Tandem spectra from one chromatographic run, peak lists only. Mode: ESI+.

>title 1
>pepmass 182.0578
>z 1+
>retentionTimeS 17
	72.9374 : 19
	90.9478 : 13
	102.9482 : 6
	113.9639 : 30
	116.9662 : 17
	123.0417 : 10
	130.9820 : 14
	131.9744 : 14
	132.9590 : 4
	140.9514 : 3
	141.9592 : 5
	144.9978 : 6
	155.9745 : 16
	156.9979 : 3
	159.0133 : 100
	159.9694 : 16
	160.0138 : 3
	176.9811 : 6
	177.9563 : 6
	182.0580 : 59

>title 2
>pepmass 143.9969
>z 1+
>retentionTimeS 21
	84.9598 : 57
	88.0232 : 3
	97.0077 : 9
	102.9703 : 20
	116.9721 : 5
	120.0238 : 11
	120.9809 : 13
	121.9665 : 3
	122.0193 : 100
	130.9819 : 9
	134.0125 : 4

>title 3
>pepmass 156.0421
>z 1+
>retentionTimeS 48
	58.0655 : 2
	72.9374 : 50
	74.0967 : 18
	90.9477 : 35
	108.9580 : 10
	113.9637 : 72
	114.9644 : 9
	115.9641 : 10
	130.0629 : 12
	131.9742 : 44
	132.9587 : 11
	132.9751 : 2
	133.9744 : 8
	140.9506 : 3
	142.9669 : 3
	156.0422 : 100

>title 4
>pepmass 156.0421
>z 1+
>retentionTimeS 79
	72.9374 : 63
	73.9382 : 4
	74.0968 : 17
	74.9379 : 3
	90.9478 : 28
	102.9480 : 4
	108.9582 : 10
	113.9638 : 82
	114.9655 : 9
	115.9640 : 10
	130.0631 : 9
	131.9742 : 57
	132.9585 : 4
	132.9757 : 4
	133.9746 : 3
	156.0422 : 100

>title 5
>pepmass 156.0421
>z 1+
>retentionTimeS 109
	72.9374 : 66
	74.0966 : 17
	90.9478 : 37
	108.9583 : 11
	113.9637 : 97
	114.9658 : 8
	115.9637 : 12
	130.0627 : 15
	131.9742 : 58
	132.9585 : 3
	132.9759 : 9
	133.9744 : 4
	156.0421 : 100

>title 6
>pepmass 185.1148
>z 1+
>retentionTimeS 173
	84.9598 : 100
	102.9703 : 26
	120.9810 : 25
	125.9078 : 3
	134.0125 : 5
	143.9966 : 9
	162.0071 : 30
	163.0025 : 4
	164.0899 : 4
	180.0178 : 4
	185.1152 : 69

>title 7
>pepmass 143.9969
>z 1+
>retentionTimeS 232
	56.9653 : 3
	79.0181 : 20
	84.9598 : 46
	88.0232 : 21
	97.0077 : 12
	102.9703 : 14
	120.0237 : 11
	120.9809 : 10
	121.9661 : 9
	122.0193 : 100

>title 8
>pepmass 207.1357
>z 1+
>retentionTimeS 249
	84.9598 : 100
	102.9701 : 29
	115.9644 : 6
	116.0531 : 4
	120.9811 : 12
	125.9857 : 11
	143.9968 : 46
	149.0599 : 5
	165.1144 : 4
	207.1367 : 16

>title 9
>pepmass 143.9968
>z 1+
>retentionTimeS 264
	56.9652 : 6
	79.0180 : 37
	84.9598 : 43
	88.0232 : 39
	97.0077 : 11
	97.0283 : 4
	102.9702 : 13
	120.0236 : 10
	120.9809 : 10
	121.9661 : 11
	122.0192 : 100

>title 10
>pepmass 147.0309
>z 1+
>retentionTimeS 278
	64.9276 : 3
	97.0075 : 6
	122.0191 : 10
	123.9645 : 32
	124.0149 : 100
	142.0255 : 16

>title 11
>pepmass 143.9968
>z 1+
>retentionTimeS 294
	56.9653 : 9
	70.0126 : 5
	79.0181 : 62
	84.9598 : 45
	88.0232 : 64
	97.0075 : 10
	97.0284 : 5
	102.9703 : 14
	120.0237 : 10
	120.9809 : 10
	121.9662 : 20
	122.0193 : 100

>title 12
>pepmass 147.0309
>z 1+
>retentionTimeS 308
	64.9277 : 9
	97.0077 : 6
	105.9539 : 7
	122.0192 : 8
	123.9644 : 61
	124.0150 : 100
	142.0250 : 17

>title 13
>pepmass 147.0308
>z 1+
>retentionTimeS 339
	64.9277 : 11
	97.0076 : 3
	105.9539 : 7
	122.0195 : 10
	123.9644 : 77
	124.0149 : 100
	142.0257 : 12

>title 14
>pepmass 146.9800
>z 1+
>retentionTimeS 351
	64.9277 : 16
	102.9899 : 3
	105.9538 : 7
	111.9947 : 4
	122.0194 : 10
	123.9644 : 95
	124.0150 : 100
	142.0254 : 17

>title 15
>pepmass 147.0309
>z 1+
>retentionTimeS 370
	64.9277 : 14
	105.9540 : 8
	122.0191 : 3
	123.9644 : 100
	124.0150 : 90
	142.0259 : 15

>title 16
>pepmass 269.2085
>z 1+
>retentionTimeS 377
	54.9611 : 7
	80.9481 : 16
	82.9451 : 7
	84.9600 : 8
	165.1897 : 6
	269.2089 : 100

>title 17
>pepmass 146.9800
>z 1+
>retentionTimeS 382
	64.9276 : 15
	105.9538 : 7
	122.0193 : 9
	123.9644 : 100
	124.0149 : 78
	142.0254 : 13

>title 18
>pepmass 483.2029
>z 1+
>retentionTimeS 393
	113.8873 : 5
	180.9573 : 8
	198.9675 : 36
	216.9790 : 24
	242.8503 : 5
	281.0463 : 19
	299.0552 : 40
	337.1080 : 100
	355.1187 : 47
	362.0534 : 6
	483.2014 : 35

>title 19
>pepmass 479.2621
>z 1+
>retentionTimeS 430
	68.0244 : 5
	80.8801 : 5
	80.9481 : 6
	156.0546 : 66
	157.0624 : 19
	183.0808 : 7
	188.0442 : 10
	189.0523 : 27
	205.0297 : 8
	206.0375 : 5
	305.7175 : 6
	317.1551 : 6
	350.1534 : 27
	367.1352 : 11
	479.2621 : 100

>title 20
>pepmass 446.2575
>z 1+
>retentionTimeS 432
	56.9652 : 13
	130.0175 : 3
	342.2127 : 5
	343.1951 : 12
	357.4226 : 3
	360.2210 : 15
	400.2523 : 100
	401.2552 : 14

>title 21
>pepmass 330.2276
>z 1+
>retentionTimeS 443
	153.0035 : 12
	155.0196 : 19
	171.0139 : 100
	223.1180 : 8
	239.1125 : 30
	307.2128 : 11

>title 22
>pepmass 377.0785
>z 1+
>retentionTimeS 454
	57.0703 : 75
	72.0813 : 6
	90.0912 : 10
	156.1379 : 11
	377.0789 : 100

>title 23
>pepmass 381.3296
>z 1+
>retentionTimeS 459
	80.9479 : 7
	129.0477 : 18
	145.0430 : 18
	381.3297 : 100

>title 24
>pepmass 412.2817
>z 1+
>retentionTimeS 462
	50.9503 : 5
	61.9803 : 5
	124.0067 : 7
	204.9048 : 7
	344.2964 : 14
	366.2769 : 15
	375.6811 : 9
	412.2829 : 100

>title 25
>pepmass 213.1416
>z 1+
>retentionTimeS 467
	88.0757 : 6
	90.9033 : 11
	131.9298 : 33
	141.0005 : 4
	145.0428 : 7
	148.9437 : 13
	148.9692 : 14
	149.9405 : 100
	167.9510 : 11
	172.9566 : 7
	213.1422 : 21

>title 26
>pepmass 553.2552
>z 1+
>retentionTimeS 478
	83.0983 : 6
	126.0000 : 6
	174.8741 : 6
	186.9142 : 6
	419.1846 : 11
	553.2573 : 100

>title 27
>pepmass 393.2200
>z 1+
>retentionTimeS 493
	115.0137 : 5
	235.8285 : 5
	240.9100 : 5
	307.1369 : 24
	309.1513 : 30
	311.1672 : 20
	327.1611 : 20
	329.1779 : 100
	330.1812 : 8
	347.1890 : 73
	365.1990 : 8

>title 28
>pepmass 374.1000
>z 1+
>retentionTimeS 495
	73.0471 : 23
	78.9565 : 5
	80.9481 : 5
	90.9769 : 6
	91.0575 : 100
	92.0567 : 18
	93.0540 : 10
	111.8896 : 5
	162.0813 : 6
	186.1088 : 5
	270.9798 : 6
	285.0072 : 6
	286.0094 : 6
	287.0081 : 28
	288.0068 : 7
	305.0199 : 7
	357.0683 : 34
	358.0669 : 6

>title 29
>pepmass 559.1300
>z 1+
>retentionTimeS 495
	63.0079 : 2
	129.8497 : 3
	559.1310 : 100

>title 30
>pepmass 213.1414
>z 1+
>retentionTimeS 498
	88.0758 : 5
	90.9034 : 9
	129.0479 : 6
	131.9299 : 25
	141.0010 : 5
	145.0431 : 6
	148.9433 : 10
	149.9405 : 100
	167.9507 : 9
	172.9565 : 7
	195.1316 : 3
	213.1422 : 19

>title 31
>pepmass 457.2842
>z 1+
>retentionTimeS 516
	57.0704 : 10
	126.0820 : 7
	289.0983 : 34
	345.1617 : 58
	401.2243 : 100
	402.2290 : 8
	404.9909 : 8
	432.0687 : 8

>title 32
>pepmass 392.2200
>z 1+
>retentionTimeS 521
	257.0824 : 4
	347.1682 : 5
	349.1827 : 44
	351.1985 : 100
	352.2018 : 12
	367.1937 : 7
	369.2083 : 46

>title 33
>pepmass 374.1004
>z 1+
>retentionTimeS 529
	73.0472 : 20
	91.0575 : 100
	92.0566 : 7
	92.0616 : 4
	93.0545 : 26
	96.9953 : 4
	107.9612 : 3
	202.8907 : 3
	270.9765 : 4
	285.0092 : 4
	286.0098 : 6
	287.0072 : 39
	288.0086 : 15
	301.0594 : 5
	305.0194 : 14
	356.1029 : 4
	357.0685 : 30
	358.0683 : 16

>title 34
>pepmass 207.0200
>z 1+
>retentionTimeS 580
	115.9641 : 100
	116.9719 : 4
	133.9747 : 55
	156.9912 : 5
	165.9909 : 8
	184.0017 : 19

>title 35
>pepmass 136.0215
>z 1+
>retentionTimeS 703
	94.0649 : 3
	95.0602 : 3
	109.0763 : 8
	136.0216 : 100

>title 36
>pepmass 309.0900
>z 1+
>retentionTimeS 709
	90.9766 : 30
	121.9661 : 3
	227.0351 : 14
	228.0193 : 14
	229.0142 : 5
	268.0618 : 100
	269.0655 : 5
	309.0876 : 11

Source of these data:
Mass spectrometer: Q Exactive
Preparation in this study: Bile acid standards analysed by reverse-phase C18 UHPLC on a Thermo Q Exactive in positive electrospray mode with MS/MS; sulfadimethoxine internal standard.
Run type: standard
Method: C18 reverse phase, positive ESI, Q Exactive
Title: ONR Primary Bile acids
